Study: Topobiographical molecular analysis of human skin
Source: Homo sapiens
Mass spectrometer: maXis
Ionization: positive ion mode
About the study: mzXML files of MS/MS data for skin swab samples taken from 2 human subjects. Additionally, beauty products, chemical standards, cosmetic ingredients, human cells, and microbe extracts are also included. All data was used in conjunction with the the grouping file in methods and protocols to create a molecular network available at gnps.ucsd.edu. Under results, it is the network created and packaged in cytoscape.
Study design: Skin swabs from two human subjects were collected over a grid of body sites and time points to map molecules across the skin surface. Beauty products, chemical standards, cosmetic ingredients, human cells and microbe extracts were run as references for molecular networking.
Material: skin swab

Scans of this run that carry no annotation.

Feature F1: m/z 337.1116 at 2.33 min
110.070 Th, 999
124.998 Th, 999
136.081 Th, 791
141.101 Th, 791
154.983 Th, 874
195.079 Th, 833
232.145 Th, 874
235.059 Th, 791
247.122 Th, 833
251.082 Th, 791
291.109 Th, 916
318.137 Th, 999
321.155 Th, 957

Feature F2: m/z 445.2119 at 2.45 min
101.059 Th, 46
116.070 Th, 46
119.082 Th, 86
145.050 Th, 46
159.082 Th, 46
177.109 Th, 46
193.085 Th, 65
199.109 Th, 78
201.123 Th, 75
217.118 Th, 63
235.132 Th, 73
247.131 Th, 176
248.137 Th, 50
265.143 Th, 999
266.144 Th, 139
386.693 Th, 53
404.174 Th, 61
428.771 Th, 48

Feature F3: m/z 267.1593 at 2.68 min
103.054 Th, 208
109.100 Th, 143
115.054 Th, 140
116.060 Th, 130
120.080 Th, 133
128.063 Th, 124
129.066 Th, 260
141.071 Th, 143
144.052 Th, 124
145.059 Th, 127
146.069 Th, 124
187.073 Th, 205
219.100 Th, 169
220.095 Th, 114
249.111 Th, 999
250.109 Th, 325
265.137 Th, 176
267.155 Th, 778

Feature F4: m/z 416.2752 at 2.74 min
136.076 Th, 74
147.110 Th, 88
185.166 Th, 233
186.166 Th, 176
193.076 Th, 65
213.158 Th, 471
214.162 Th, 114
217.088 Th, 62
222.043 Th, 62
249.079 Th, 88
249.164 Th, 82
265.109 Th, 74
299.160 Th, 88
324.205 Th, 62
338.065 Th, 65
357.192 Th, 62
379.208 Th, 74
416.270 Th, 999

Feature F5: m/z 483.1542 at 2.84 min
120.080 Th, 86
138.029 Th, 95
140.046 Th, 111
151.036 Th, 78
153.056 Th, 132
181.049 Th, 999
182.051 Th, 173
199.056 Th, 122
204.077 Th, 86
231.066 Th, 140
233.085 Th, 67
241.067 Th, 89
249.072 Th, 92
325.098 Th, 73
343.093 Th, 173
349.141 Th, 67
411.119 Th, 76
474.954 Th, 84

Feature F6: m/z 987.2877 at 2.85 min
151.033 Th, 59
181.048 Th, 95
187.011 Th, 49
200.104 Th, 49
213.122 Th, 61
219.013 Th, 59
279.138 Th, 49
343.102 Th, 110
400.088 Th, 54
441.078 Th, 56
502.104 Th, 56
505.131 Th, 999
506.132 Th, 387
507.138 Th, 103
531.135 Th, 56
565.706 Th, 54
626.265 Th, 64
985.200 Th, 51

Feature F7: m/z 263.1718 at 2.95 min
104.030 Th, 52
113.027 Th, 64
136.950 Th, 50
145.016 Th, 83
152.859 Th, 58
154.070 Th, 103
181.040 Th, 52
182.105 Th, 999
183.111 Th, 91
200.143 Th, 74
201.079 Th, 54
217.051 Th, 97
227.123 Th, 77
227.163 Th, 72
235.063 Th, 151
237.100 Th, 54
243.118 Th, 56
254.176 Th, 56

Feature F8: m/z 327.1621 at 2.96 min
97.100 Th, 119
107.069 Th, 333
108.074 Th, 119
133.061 Th, 130
137.059 Th, 429
163.074 Th, 316
163.132 Th, 999
164.135 Th, 319
189.086 Th, 84
190.093 Th, 90
267.265 Th, 220
275.205 Th, 98
285.278 Th, 715
286.279 Th, 220
295.129 Th, 162
296.129 Th, 87
325.193 Th, 98
327.161 Th, 281

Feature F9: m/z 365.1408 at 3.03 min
125.063 Th, 86
125.101 Th, 69
148.049 Th, 79
158.996 Th, 69
164.834 Th, 76
203.028 Th, 89
209.086 Th, 72
212.020 Th, 93
213.102 Th, 76
218.123 Th, 137
236.060 Th, 69
236.139 Th, 130
243.097 Th, 72
252.988 Th, 76
332.103 Th, 69
337.166 Th, 79
347.020 Th, 72
365.136 Th, 999

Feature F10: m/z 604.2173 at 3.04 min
91.056 Th, 328
110.075 Th, 373
149.048 Th, 328
173.064 Th, 358
197.076 Th, 999
198.086 Th, 343
198.114 Th, 343
205.091 Th, 328
206.082 Th, 492
244.040 Th, 358
279.127 Th, 418
287.086 Th, 328
309.183 Th, 373
323.150 Th, 388
331.119 Th, 552
341.153 Th, 418
371.174 Th, 418
519.654 Th, 388

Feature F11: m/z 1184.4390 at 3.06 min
339.109 Th, 37
440.145 Th, 50
441.150 Th, 128
600.245 Th, 30
603.202 Th, 999
604.207 Th, 293
605.213 Th, 115
697.232 Th, 30

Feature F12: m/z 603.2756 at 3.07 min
171.031 Th, 40
205.081 Th, 44
209.046 Th, 157
227.058 Th, 292
228.060 Th, 36
245.069 Th, 233
246.069 Th, 53
263.077 Th, 129
265.117 Th, 35
277.152 Th, 40
415.164 Th, 999
416.166 Th, 288
417.173 Th, 38
433.167 Th, 64

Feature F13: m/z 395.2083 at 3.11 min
167.070 Th, 47
193.154 Th, 47
199.067 Th, 49
199.182 Th, 37
222.105 Th, 44
277.092 Th, 44
296.137 Th, 51
306.181 Th, 44
329.183 Th, 44
333.100 Th, 47
373.253 Th, 47
380.253 Th, 49
388.223 Th, 58
393.182 Th, 117
393.231 Th, 35
395.203 Th, 999

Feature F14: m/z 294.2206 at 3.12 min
107.059 Th, 478
115.051 Th, 565
117.053 Th, 543
122.081 Th, 565
123.052 Th, 586
123.081 Th, 478
125.092 Th, 413
133.074 Th, 434
136.016 Th, 456
179.074 Th, 434
203.150 Th, 434
221.200 Th, 912
248.211 Th, 434
250.230 Th, 999
251.233 Th, 478
259.122 Th, 478
270.055 Th, 456
277.145 Th, 434

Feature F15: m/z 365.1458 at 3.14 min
160.118 Th, 961
170.903 Th, 999
203.082 Th, 846
243.099 Th, 653
261.120 Th, 999
271.089 Th, 884
285.216 Th, 999
344.012 Th, 807
347.102 Th, 769
363.173 Th, 769

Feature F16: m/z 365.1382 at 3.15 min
133.087 Th, 40
138.057 Th, 36
167.070 Th, 36
176.064 Th, 38
187.079 Th, 42
205.098 Th, 36
220.104 Th, 42
222.074 Th, 57
223.063 Th, 38
237.084 Th, 38
243.094 Th, 42
245.117 Th, 46
288.915 Th, 38
290.130 Th, 48
327.230 Th, 40
349.231 Th, 38
363.173 Th, 61
365.135 Th, 999

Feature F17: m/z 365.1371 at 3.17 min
133.099 Th, 47
165.087 Th, 45
166.006 Th, 49
203.141 Th, 52
207.065 Th, 54
239.155 Th, 57
242.735 Th, 49
250.069 Th, 54
265.041 Th, 52
265.255 Th, 57
286.046 Th, 49
291.153 Th, 52
316.851 Th, 47
319.152 Th, 73
326.030 Th, 52
337.104 Th, 59
363.214 Th, 57
365.134 Th, 999

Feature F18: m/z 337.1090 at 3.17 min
120.078 Th, 967
127.126 Th, 328
129.072 Th, 328
159.114 Th, 393
163.074 Th, 328
180.044 Th, 328
192.096 Th, 344
276.160 Th, 393
285.072 Th, 311
289.094 Th, 377
313.122 Th, 311
319.238 Th, 311
326.155 Th, 311
335.143 Th, 344
335.182 Th, 999

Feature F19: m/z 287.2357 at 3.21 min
103.072 Th, 72
113.070 Th, 66
121.097 Th, 66
123.118 Th, 91
125.091 Th, 85
130.029 Th, 69
139.045 Th, 69
164.067 Th, 75
175.105 Th, 72
184.168 Th, 999
184.202 Th, 72
185.171 Th, 200
186.091 Th, 78
220.933 Th, 66
268.255 Th, 69
285.137 Th, 78
285.159 Th, 113
285.281 Th, 313

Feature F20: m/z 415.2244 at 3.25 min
95.051 Th, 57
122.035 Th, 48
124.987 Th, 55
133.067 Th, 48
133.083 Th, 48
135.039 Th, 50
144.076 Th, 55
150.065 Th, 67
167.070 Th, 48
177.113 Th, 95
199.123 Th, 64
205.131 Th, 76
206.131 Th, 55
225.090 Th, 50
233.078 Th, 999
234.082 Th, 117
283.185 Th, 50
310.685 Th, 55

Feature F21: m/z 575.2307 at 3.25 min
93.103 Th, 74
149.058 Th, 121
165.046 Th, 84
181.045 Th, 71
195.129 Th, 64
197.136 Th, 71
229.153 Th, 87
234.086 Th, 124
336.174 Th, 67
364.160 Th, 84
365.135 Th, 999
366.140 Th, 346
375.107 Th, 71
381.047 Th, 101
385.201 Th, 74
390.731 Th, 67
521.057 Th, 77
535.161 Th, 77

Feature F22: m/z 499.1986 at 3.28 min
123.041 Th, 54
125.060 Th, 123
151.039 Th, 999
152.038 Th, 180
153.054 Th, 197
154.062 Th, 96
169.049 Th, 276
170.058 Th, 86
185.080 Th, 352
186.120 Th, 54
212.093 Th, 54
291.123 Th, 64
294.750 Th, 59
295.080 Th, 246
313.090 Th, 310
314.091 Th, 150
409.086 Th, 59
499.192 Th, 374

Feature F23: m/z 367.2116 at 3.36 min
164.113 Th, 68
185.111 Th, 103
195.101 Th, 65
199.106 Th, 87
199.140 Th, 75
205.110 Th, 75
233.091 Th, 81
233.115 Th, 68
245.138 Th, 72
251.122 Th, 230
291.155 Th, 100
296.141 Th, 81
307.110 Th, 68
307.183 Th, 72
351.132 Th, 96
365.133 Th, 999
365.188 Th, 118
367.207 Th, 168

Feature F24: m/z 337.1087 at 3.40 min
127.153 Th, 71
171.083 Th, 50
172.156 Th, 68
172.947 Th, 71
181.051 Th, 63
187.120 Th, 52
189.130 Th, 52
209.193 Th, 63
216.105 Th, 50
217.771 Th, 66
282.196 Th, 55
291.113 Th, 63
297.148 Th, 52
313.103 Th, 55
335.108 Th, 89
335.144 Th, 52
335.182 Th, 399
337.105 Th, 999

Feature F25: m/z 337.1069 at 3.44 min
105.034 Th, 68
131.049 Th, 75
147.084 Th, 68
173.132 Th, 71
188.122 Th, 100
206.096 Th, 82
214.113 Th, 85
249.120 Th, 68
257.256 Th, 82
287.053 Th, 68
296.059 Th, 75
299.142 Th, 78
308.149 Th, 68
318.052 Th, 75
322.061 Th, 71
335.177 Th, 171
335.237 Th, 75
337.102 Th, 999

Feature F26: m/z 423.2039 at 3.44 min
145.013 Th, 40
153.021 Th, 43
153.098 Th, 37
156.084 Th, 37
205.118 Th, 40
219.081 Th, 32
223.093 Th, 999
224.097 Th, 110
227.164 Th, 33
235.132 Th, 37
241.102 Th, 57
260.185 Th, 32
283.145 Th, 32
295.189 Th, 33
316.105 Th, 33
339.686 Th, 41
421.171 Th, 52
421.221 Th, 49

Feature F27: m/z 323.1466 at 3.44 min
103.076 Th, 66
123.112 Th, 60
139.113 Th, 60
142.130 Th, 63
164.075 Th, 71
165.162 Th, 63
167.104 Th, 77
204.069 Th, 74
209.150 Th, 57
235.962 Th, 57
247.241 Th, 57
249.256 Th, 57
266.253 Th, 74
271.180 Th, 60
285.276 Th, 200
303.288 Th, 203
321.164 Th, 223
323.146 Th, 999

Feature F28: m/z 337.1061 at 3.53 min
107.043 Th, 72
130.068 Th, 63
137.055 Th, 63
153.021 Th, 55
161.096 Th, 55
204.032 Th, 60
205.078 Th, 55
250.059 Th, 63
257.081 Th, 66
259.122 Th, 75
281.999 Th, 63
283.095 Th, 80
295.180 Th, 57
303.160 Th, 37
335.130 Th, 55
335.185 Th, 293
337.103 Th, 999

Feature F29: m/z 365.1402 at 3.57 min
105.038 Th, 526
105.069 Th, 578
135.079 Th, 605
145.068 Th, 578
153.093 Th, 605
161.099 Th, 500
165.098 Th, 684
200.106 Th, 631
205.118 Th, 526
221.019 Th, 684
233.073 Th, 657
243.101 Th, 526
251.129 Th, 526
279.125 Th, 578
291.197 Th, 526
341.006 Th, 631
362.815 Th, 578
363.179 Th, 999

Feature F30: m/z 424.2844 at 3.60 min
93.044 Th, 479
105.002 Th, 400
110.069 Th, 999
123.040 Th, 719
123.081 Th, 400
124.056 Th, 400
159.079 Th, 400
164.118 Th, 440
167.066 Th, 500
177.095 Th, 520
182.085 Th, 400
193.123 Th, 420
203.133 Th, 420
245.132 Th, 460
266.110 Th, 460
283.142 Th, 440
378.202 Th, 479
382.268 Th, 420

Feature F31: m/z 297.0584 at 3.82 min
109.099 Th, 320
113.059 Th, 426
117.071 Th, 281
149.097 Th, 233
159.134 Th, 368
176.040 Th, 252
180.140 Th, 242
200.984 Th, 330
209.117 Th, 688
210.118 Th, 543
220.071 Th, 233
255.007 Th, 504
257.245 Th, 999
258.054 Th, 233
258.245 Th, 397
275.256 Th, 465
276.256 Th, 252
295.189 Th, 543

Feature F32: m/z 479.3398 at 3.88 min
105.073 Th, 100
116.057 Th, 92
143.106 Th, 135
184.040 Th, 92
227.125 Th, 68
249.147 Th, 149
251.126 Th, 142
251.159 Th, 999
252.168 Th, 267
267.168 Th, 89
301.064 Th, 68
324.692 Th, 75
362.659 Th, 78
368.090 Th, 78
407.206 Th, 75
407.238 Th, 89
421.214 Th, 71
458.244 Th, 75

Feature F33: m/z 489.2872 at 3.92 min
111.005 Th, 64
111.091 Th, 53
119.047 Th, 59
137.099 Th, 56
155.072 Th, 64
165.090 Th, 67
207.065 Th, 56
214.113 Th, 62
251.163 Th, 157
253.096 Th, 56
259.093 Th, 62
261.109 Th, 999
261.190 Th, 78
262.113 Th, 168
265.146 Th, 56
279.155 Th, 64
314.171 Th, 59
459.147 Th, 56

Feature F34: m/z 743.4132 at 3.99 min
95.049 Th, 88
111.045 Th, 122
121.099 Th, 128
135.113 Th, 75
145.048 Th, 97
209.095 Th, 85
219.214 Th, 75
362.216 Th, 81
383.281 Th, 373
401.286 Th, 999
402.293 Th, 341
403.296 Th, 78
410.047 Th, 81
419.301 Th, 157
422.249 Th, 106
526.809 Th, 97
661.035 Th, 85
743.405 Th, 147

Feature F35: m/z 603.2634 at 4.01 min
99.040 Th, 75
107.084 Th, 75
123.114 Th, 79
137.061 Th, 94
179.005 Th, 94
208.070 Th, 90
208.147 Th, 83
229.092 Th, 79
261.106 Th, 275
262.112 Th, 132
365.135 Th, 999
366.139 Th, 249
368.120 Th, 83
383.891 Th, 83
422.242 Th, 79
466.276 Th, 90
500.323 Th, 90
524.320 Th, 87

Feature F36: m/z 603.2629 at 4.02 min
108.055 Th, 50
110.073 Th, 50
123.081 Th, 50
155.084 Th, 50
181.155 Th, 59
188.081 Th, 63
223.139 Th, 54
261.109 Th, 356
262.110 Th, 63
267.162 Th, 54
289.125 Th, 52
322.143 Th, 52
365.135 Th, 999
366.139 Th, 360
367.141 Th, 85
373.123 Th, 72
441.779 Th, 59
483.659 Th, 61

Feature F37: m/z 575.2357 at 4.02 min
107.086 Th, 67
111.077 Th, 73
125.101 Th, 70
171.093 Th, 73
223.007 Th, 73
261.108 Th, 346
279.201 Th, 77
330.677 Th, 73
337.102 Th, 999
338.109 Th, 226
339.169 Th, 80
340.056 Th, 70
349.053 Th, 70
358.088 Th, 133
458.231 Th, 73
458.299 Th, 73
458.695 Th, 70
492.232 Th, 90

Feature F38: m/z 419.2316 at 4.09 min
125.095 Th, 264
127.101 Th, 89
132.064 Th, 101
171.100 Th, 124
181.047 Th, 109
213.112 Th, 567
214.111 Th, 202
227.127 Th, 482
231.121 Th, 373
245.136 Th, 486
261.108 Th, 210
293.209 Th, 105
323.186 Th, 101
369.231 Th, 117
383.205 Th, 342
384.208 Th, 105
401.215 Th, 999
402.218 Th, 342

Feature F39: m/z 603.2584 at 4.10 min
123.077 Th, 80
145.099 Th, 99
155.084 Th, 99
159.074 Th, 77
165.075 Th, 99
172.096 Th, 84
199.107 Th, 91
214.113 Th, 80
242.141 Th, 77
261.112 Th, 380
262.114 Th, 84
281.135 Th, 80
299.170 Th, 102
365.134 Th, 999
366.140 Th, 150
367.210 Th, 80
375.970 Th, 88
603.265 Th, 88

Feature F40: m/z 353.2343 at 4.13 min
101.948 Th, 303
142.093 Th, 318
157.076 Th, 303
183.063 Th, 303
195.098 Th, 318
202.105 Th, 288
209.118 Th, 363
219.102 Th, 363
221.078 Th, 303
235.111 Th, 333
241.111 Th, 303
292.121 Th, 303
295.150 Th, 303
306.198 Th, 318
321.219 Th, 363
335.150 Th, 333
335.183 Th, 318
351.213 Th, 999

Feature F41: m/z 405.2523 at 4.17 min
110.071 Th, 65
157.012 Th, 65
171.099 Th, 180
198.042 Th, 71
203.070 Th, 62
209.118 Th, 68
209.156 Th, 65
215.133 Th, 68
217.145 Th, 218
227.127 Th, 174
231.046 Th, 65
245.138 Th, 245
293.207 Th, 65
369.228 Th, 245
384.136 Th, 62
387.238 Th, 999
388.246 Th, 218
403.248 Th, 106

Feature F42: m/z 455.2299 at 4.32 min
135.046 Th, 23
183.124 Th, 22
203.084 Th, 22
219.146 Th, 21
227.060 Th, 22
231.081 Th, 18
243.091 Th, 22
276.130 Th, 27
281.141 Th, 21
305.148 Th, 20
332.328 Th, 23
337.199 Th, 18
355.164 Th, 21
415.063 Th, 25
417.253 Th, 35
453.218 Th, 20
453.284 Th, 41
455.224 Th, 999

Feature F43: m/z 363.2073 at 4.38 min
100.082 Th, 488
147.077 Th, 534
163.073 Th, 674
165.010 Th, 441
173.125 Th, 441
195.134 Th, 604
203.047 Th, 604
211.095 Th, 488
227.221 Th, 511
243.094 Th, 465
250.150 Th, 627
273.181 Th, 534
303.910 Th, 511
329.164 Th, 488
348.251 Th, 488
361.195 Th, 999
361.272 Th, 465
363.205 Th, 674

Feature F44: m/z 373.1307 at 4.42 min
116.929 Th, 60
121.099 Th, 57
125.025 Th, 70
147.041 Th, 55
153.018 Th, 107
155.109 Th, 55
199.042 Th, 57
218.073 Th, 53
266.042 Th, 62
279.228 Th, 60
283.058 Th, 87
321.210 Th, 55
337.208 Th, 60
341.068 Th, 72
358.102 Th, 92
359.105 Th, 64
371.238 Th, 132
373.127 Th, 999

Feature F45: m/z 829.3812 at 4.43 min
109.026 Th, 49
127.039 Th, 111
135.029 Th, 74
145.050 Th, 89
225.078 Th, 47
243.048 Th, 458
244.052 Th, 72
251.036 Th, 83
255.230 Th, 239
261.057 Th, 88
359.062 Th, 63
377.070 Th, 999
378.073 Th, 235
379.075 Th, 62
395.081 Th, 245
396.086 Th, 60
557.134 Th, 57
558.139 Th, 52

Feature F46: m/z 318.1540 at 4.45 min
107.086 Th, 314
113.095 Th, 328
124.987 Th, 343
131.083 Th, 328
158.999 Th, 599
182.031 Th, 300
189.008 Th, 314
197.064 Th, 357
200.042 Th, 999
201.005 Th, 514
201.076 Th, 314
219.014 Th, 728
237.023 Th, 656
247.130 Th, 343
273.024 Th, 300
286.154 Th, 343
290.119 Th, 343
302.266 Th, 500

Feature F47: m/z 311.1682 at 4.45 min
93.069 Th, 71
107.085 Th, 81
113.091 Th, 71
133.103 Th, 85
139.110 Th, 89
148.050 Th, 96
171.030 Th, 71
174.039 Th, 89
183.098 Th, 71
229.161 Th, 78
239.075 Th, 81
242.097 Th, 71
259.169 Th, 71
275.203 Th, 71
279.228 Th, 78
293.208 Th, 74
296.254 Th, 110
311.165 Th, 999

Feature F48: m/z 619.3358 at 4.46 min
107.082 Th, 80
152.115 Th, 83
158.991 Th, 65
199.098 Th, 77
203.048 Th, 99
256.237 Th, 86
276.153 Th, 86
303.270 Th, 77
308.191 Th, 108
319.204 Th, 74
347.092 Th, 74
353.237 Th, 68
365.103 Th, 117
377.191 Th, 68
457.274 Th, 163
541.319 Th, 77
563.344 Th, 68
619.328 Th, 999

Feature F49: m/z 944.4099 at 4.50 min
99.007 Th, 340
109.025 Th, 190
243.050 Th, 486
255.231 Th, 307
349.037 Th, 380
457.273 Th, 329
475.072 Th, 999
476.073 Th, 279
477.065 Th, 173
477.096 Th, 201
493.080 Th, 580
494.082 Th, 223
575.565 Th, 223
637.110 Th, 218
689.333 Th, 441
690.333 Th, 218
934.340 Th, 173
944.398 Th, 854

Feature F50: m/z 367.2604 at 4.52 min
152.064 Th, 31
158.082 Th, 39
160.106 Th, 36
172.036 Th, 36
214.122 Th, 33
237.118 Th, 36
267.274 Th, 39
301.168 Th, 36
303.248 Th, 36
309.242 Th, 56
317.248 Th, 34
319.159 Th, 36
329.261 Th, 34
348.252 Th, 48
356.690 Th, 33
365.134 Th, 581
365.295 Th, 34
367.258 Th, 999

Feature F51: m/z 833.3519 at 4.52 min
117.017 Th, 55
210.016 Th, 52
233.029 Th, 116
243.051 Th, 52
315.066 Th, 53
417.098 Th, 47
435.111 Th, 129
457.275 Th, 243
458.283 Th, 52
459.256 Th, 59
569.295 Th, 52
612.332 Th, 41
619.325 Th, 107
668.540 Th, 47
689.333 Th, 345
690.338 Th, 213
691.335 Th, 61
833.342 Th, 999

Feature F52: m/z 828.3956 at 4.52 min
109.027 Th, 224
127.039 Th, 270
145.048 Th, 189
233.027 Th, 975
243.049 Th, 579
359.059 Th, 831
360.065 Th, 172
377.071 Th, 778
417.098 Th, 193
435.116 Th, 238
457.276 Th, 238
503.103 Th, 217
521.110 Th, 386
539.123 Th, 792
540.122 Th, 214
689.335 Th, 280
690.345 Th, 203
828.387 Th, 999

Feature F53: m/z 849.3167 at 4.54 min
201.005 Th, 141
219.018 Th, 70
237.027 Th, 74
261.024 Th, 100
279.037 Th, 98
293.177 Th, 177
294.185 Th, 107
311.192 Th, 232
312.196 Th, 72
353.191 Th, 62
367.263 Th, 62
473.238 Th, 153
474.240 Th, 119
523.969 Th, 55
635.304 Th, 220
636.296 Th, 57
807.977 Th, 62
849.304 Th, 999

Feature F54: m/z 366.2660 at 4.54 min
102.054 Th, 161
109.097 Th, 169
112.077 Th, 218
124.109 Th, 161
158.075 Th, 161
159.079 Th, 193
171.096 Th, 177
182.093 Th, 242
237.020 Th, 161
259.212 Th, 177
276.246 Th, 153
303.993 Th, 161
306.243 Th, 169
327.262 Th, 177
348.252 Th, 492
349.247 Th, 129
366.261 Th, 999

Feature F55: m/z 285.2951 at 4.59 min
103.073 Th, 163
111.079 Th, 259
113.059 Th, 141
115.074 Th, 311
119.086 Th, 141
125.096 Th, 185
139.113 Th, 163
183.173 Th, 185
187.166 Th, 185
191.136 Th, 155
191.169 Th, 148
201.179 Th, 251
230.123 Th, 148
240.229 Th, 999
241.231 Th, 259
243.235 Th, 185
270.238 Th, 148
277.129 Th, 148

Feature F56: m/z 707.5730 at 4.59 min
126.051 Th, 149
228.993 Th, 85
240.230 Th, 492
241.229 Th, 128
242.236 Th, 85
262.208 Th, 184
299.303 Th, 149
307.272 Th, 623
365.136 Th, 103
365.275 Th, 999
366.280 Th, 234
394.228 Th, 96
524.826 Th, 92
533.903 Th, 113
534.927 Th, 89
562.740 Th, 89
705.048 Th, 142
707.565 Th, 861

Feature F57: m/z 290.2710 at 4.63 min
106.049 Th, 35
109.099 Th, 36
135.113 Th, 38
137.134 Th, 36
146.899 Th, 33
151.109 Th, 36
153.122 Th, 33
183.052 Th, 41
208.133 Th, 33
218.116 Th, 54
254.247 Th, 223
270.271 Th, 33
271.259 Th, 33
272.259 Th, 153
273.106 Th, 32
273.190 Th, 49
288.288 Th, 999
290.268 Th, 343

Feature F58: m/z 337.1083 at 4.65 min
107.086 Th, 338
135.111 Th, 294
138.050 Th, 353
153.122 Th, 294
186.913 Th, 294
211.199 Th, 279
219.116 Th, 294
239.974 Th, 338
283.212 Th, 323
294.017 Th, 279
311.190 Th, 338
335.124 Th, 279
335.186 Th, 220
335.224 Th, 999

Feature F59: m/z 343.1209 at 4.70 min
105.033 Th, 95
106.034 Th, 34
125.026 Th, 43
153.016 Th, 116
163.074 Th, 155
164.077 Th, 35
183.046 Th, 37
195.027 Th, 31
226.215 Th, 62
240.231 Th, 211
241.236 Th, 35
242.051 Th, 37
266.052 Th, 34
282.088 Th, 55
285.071 Th, 50
328.095 Th, 36
341.226 Th, 41
343.116 Th, 999

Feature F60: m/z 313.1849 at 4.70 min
105.032 Th, 475
105.073 Th, 300
117.071 Th, 399
139.115 Th, 262
143.106 Th, 300
147.113 Th, 262
149.057 Th, 999
150.065 Th, 399
151.116 Th, 275
181.158 Th, 337
254.245 Th, 275
267.220 Th, 287
275.255 Th, 262
279.192 Th, 887
280.263 Th, 399
290.163 Th, 262
298.276 Th, 387
311.213 Th, 275

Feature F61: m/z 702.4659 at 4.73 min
121.099 Th, 46
245.225 Th, 43
250.252 Th, 64
257.161 Th, 43
261.152 Th, 45
278.249 Th, 89
280.262 Th, 318
281.269 Th, 74
298.275 Th, 211
299.275 Th, 74
313.181 Th, 58
316.281 Th, 999
317.285 Th, 149
318.290 Th, 54
387.174 Th, 103
409.156 Th, 72
410.170 Th, 52
699.391 Th, 62

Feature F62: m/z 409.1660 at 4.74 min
118.921 Th, 68
127.038 Th, 65
131.083 Th, 75
151.109 Th, 65
178.088 Th, 75
187.115 Th, 78
199.064 Th, 81
212.058 Th, 85
252.233 Th, 68
311.165 Th, 65
317.216 Th, 75
326.112 Th, 72
346.147 Th, 65
377.722 Th, 68
380.219 Th, 65
403.667 Th, 68
407.235 Th, 114
409.161 Th, 999

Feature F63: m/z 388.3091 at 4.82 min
105.069 Th, 400
121.038 Th, 420
139.078 Th, 420
245.151 Th, 500
261.139 Th, 420
283.262 Th, 400
285.203 Th, 380
286.137 Th, 380
292.240 Th, 400
325.204 Th, 440
329.244 Th, 380
340.859 Th, 380
351.215 Th, 460
355.752 Th, 400
366.139 Th, 400
385.374 Th, 999
386.200 Th, 420
386.367 Th, 739

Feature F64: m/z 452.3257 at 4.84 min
95.049 Th, 79
105.069 Th, 76
115.072 Th, 76
127.065 Th, 87
145.048 Th, 137
163.071 Th, 79
167.135 Th, 76
171.142 Th, 76
199.172 Th, 76
229.041 Th, 83
237.223 Th, 238
255.230 Th, 999
256.233 Th, 151
273.242 Th, 105
335.217 Th, 79
425.073 Th, 79
440.101 Th, 166
450.248 Th, 137

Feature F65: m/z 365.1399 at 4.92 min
110.072 Th, 509
111.081 Th, 396
135.028 Th, 377
136.961 Th, 396
149.090 Th, 415
151.075 Th, 452
156.077 Th, 999
200.087 Th, 509
239.186 Th, 433
240.121 Th, 358
267.276 Th, 396
295.214 Th, 377
320.023 Th, 377
344.056 Th, 490
348.263 Th, 641
353.861 Th, 509
361.361 Th, 584

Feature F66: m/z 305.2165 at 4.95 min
101.059 Th, 44
111.115 Th, 70
113.061 Th, 75
121.102 Th, 52
123.114 Th, 54
147.119 Th, 36
151.146 Th, 38
153.120 Th, 42
165.128 Th, 36
187.147 Th, 38
242.890 Th, 41
253.209 Th, 39
287.202 Th, 999
288.204 Th, 186
289.196 Th, 90
289.246 Th, 39
303.307 Th, 39
305.212 Th, 105

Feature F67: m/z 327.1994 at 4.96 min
112.089 Th, 93
137.129 Th, 97
193.124 Th, 102
195.098 Th, 80
201.176 Th, 102
203.172 Th, 85
207.213 Th, 89
254.249 Th, 85
259.104 Th, 102
263.199 Th, 85
267.264 Th, 102
279.158 Th, 110
285.279 Th, 220
286.278 Th, 199
287.295 Th, 127
291.197 Th, 80
303.297 Th, 131
327.195 Th, 999

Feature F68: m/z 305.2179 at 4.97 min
95.086 Th, 59
106.050 Th, 62
125.103 Th, 56
129.054 Th, 56
135.118 Th, 70
163.014 Th, 59
179.143 Th, 65
190.175 Th, 76
219.102 Th, 62
265.144 Th, 73
269.190 Th, 59
278.123 Th, 62
285.273 Th, 104
287.201 Th, 999
288.207 Th, 177
289.201 Th, 115
303.116 Th, 90
303.190 Th, 104

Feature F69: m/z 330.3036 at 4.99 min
91.050 Th, 68
97.064 Th, 68
105.032 Th, 162
107.086 Th, 68
149.059 Th, 500
163.111 Th, 65
167.129 Th, 65
181.160 Th, 79
211.201 Th, 162
213.166 Th, 79
228.233 Th, 109
263.261 Th, 73
264.264 Th, 212
266.289 Th, 94
277.214 Th, 71
294.278 Th, 999
295.282 Th, 282
312.288 Th, 203

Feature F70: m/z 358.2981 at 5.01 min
105.032 Th, 250
117.071 Th, 66
137.980 Th, 69
149.019 Th, 62
163.076 Th, 500
165.131 Th, 79
169.197 Th, 62
193.087 Th, 72
213.122 Th, 69
221.155 Th, 76
226.217 Th, 145
228.049 Th, 69
237.213 Th, 69
258.096 Th, 69
273.185 Th, 66
299.217 Th, 108
304.194 Th, 69
358.294 Th, 999

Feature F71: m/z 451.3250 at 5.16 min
109.101 Th, 59
165.062 Th, 54
183.106 Th, 65
184.016 Th, 54
195.123 Th, 51
208.130 Th, 54
241.027 Th, 54
241.119 Th, 54
243.147 Th, 59
249.139 Th, 57
268.261 Th, 999
269.262 Th, 215
282.203 Th, 51
319.135 Th, 57
330.204 Th, 51
350.176 Th, 70
414.120 Th, 54
451.319 Th, 552

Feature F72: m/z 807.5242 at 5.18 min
126.051 Th, 98
268.262 Th, 87
269.269 Th, 32
290.245 Th, 63
291.248 Th, 33
335.301 Th, 183
336.307 Th, 33
391.242 Th, 37
392.300 Th, 46
393.183 Th, 41
393.308 Th, 999
394.310 Th, 260
395.290 Th, 49
395.305 Th, 36
402.226 Th, 38
415.212 Th, 54
437.192 Th, 82
438.195 Th, 51

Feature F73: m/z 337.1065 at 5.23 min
93.069 Th, 138
203.106 Th, 110
211.193 Th, 145
234.154 Th, 131
235.004 Th, 172
247.016 Th, 179
258.144 Th, 172
273.185 Th, 138
275.196 Th, 110
295.204 Th, 131
321.241 Th, 165
335.221 Th, 999

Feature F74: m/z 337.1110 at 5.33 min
113.843 Th, 252
128.073 Th, 242
140.960 Th, 221
147.098 Th, 231
165.087 Th, 221
251.132 Th, 210
265.138 Th, 200
301.250 Th, 210
317.210 Th, 147
335.159 Th, 294
335.219 Th, 999
